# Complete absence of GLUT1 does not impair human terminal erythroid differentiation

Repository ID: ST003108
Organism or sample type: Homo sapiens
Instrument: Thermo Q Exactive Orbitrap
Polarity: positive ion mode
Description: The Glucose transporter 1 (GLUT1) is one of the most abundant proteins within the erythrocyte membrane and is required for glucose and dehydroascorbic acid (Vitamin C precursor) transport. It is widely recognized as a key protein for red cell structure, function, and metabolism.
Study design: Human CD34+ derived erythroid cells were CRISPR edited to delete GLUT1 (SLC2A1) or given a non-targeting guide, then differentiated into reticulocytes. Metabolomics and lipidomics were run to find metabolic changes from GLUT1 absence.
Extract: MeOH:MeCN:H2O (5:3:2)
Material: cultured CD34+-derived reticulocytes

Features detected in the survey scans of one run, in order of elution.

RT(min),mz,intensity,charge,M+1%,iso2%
1.33,298.0812,1.4e4,-,-,-
1.33,184.1444,1.3e4,-,-,-
1.33,172.1524,1.3e4,-,-,-
1.33,239.1485,1.1e4,-,-,-
1.33,207.9851,1.1e4,-,-,-
1.33,704.2106,1.0e4,-,-,-
1.33,112.0065,9.8e3,-,-,-
1.33,508.1879,9.3e3,-,-,-
1.33,684.2019,8.0e3,-,-,-
1.34,120.0810,2.7e5,1,13,-
1.35,71.0299,7.5e4,-,-,-
1.35,167.0554,2.9e4,-,-,-
1.35,279.0905,1.5e4,-,-,-
1.35,129.9791,1.1e4,-,-,-
1.35,107.0496,9.4e3,-,-,-
1.36,84.9604,7.4e4,-,-,-
1.36,126.9721,6.9e4,-,-,-
1.36,116.9664,5.4e4,-,-,-
1.36,87.5057,1.4e4,-,-,-
1.36,149.9612,9.0e3,-,-,-
1.36,173.1171,7.8e3,-,-,-
1.37,129.0911,1.7e4,-,-,-
1.37,122.9843,1.2e4,-,-,-
1.37,162.0760,9.4e3,-,-,-
1.38,96.5153,2.5e4,-,-,-
1.38,118.0501,8.9e3,-,-,-
1.38,213.1847,8.7e3,-,-,-
1.38,155.0701,8.0e3,-,-,-
1.39,120.0238,6.2e4,-,-,-
1.39,100.0248,1.7e4,-,-,-
1.39,125.0026,1.3e4,-,-,-
1.39,102.0343,1.2e4,-,-,-
1.40,141.9790,2.8e4,-,-,-
1.40,90.0090,1.9e4,-,-,-
1.40,164.9949,1.3e4,-,-,-
1.40,200.0785,1.1e4,-,-,-
1.40,217.9599,9.7e3,-,-,-
1.40,142.1194,8.1e3,-,-,-
1.41,87.5061,1.9e4,-,-,-
1.41,629.1947,1.0e4,-,-,-
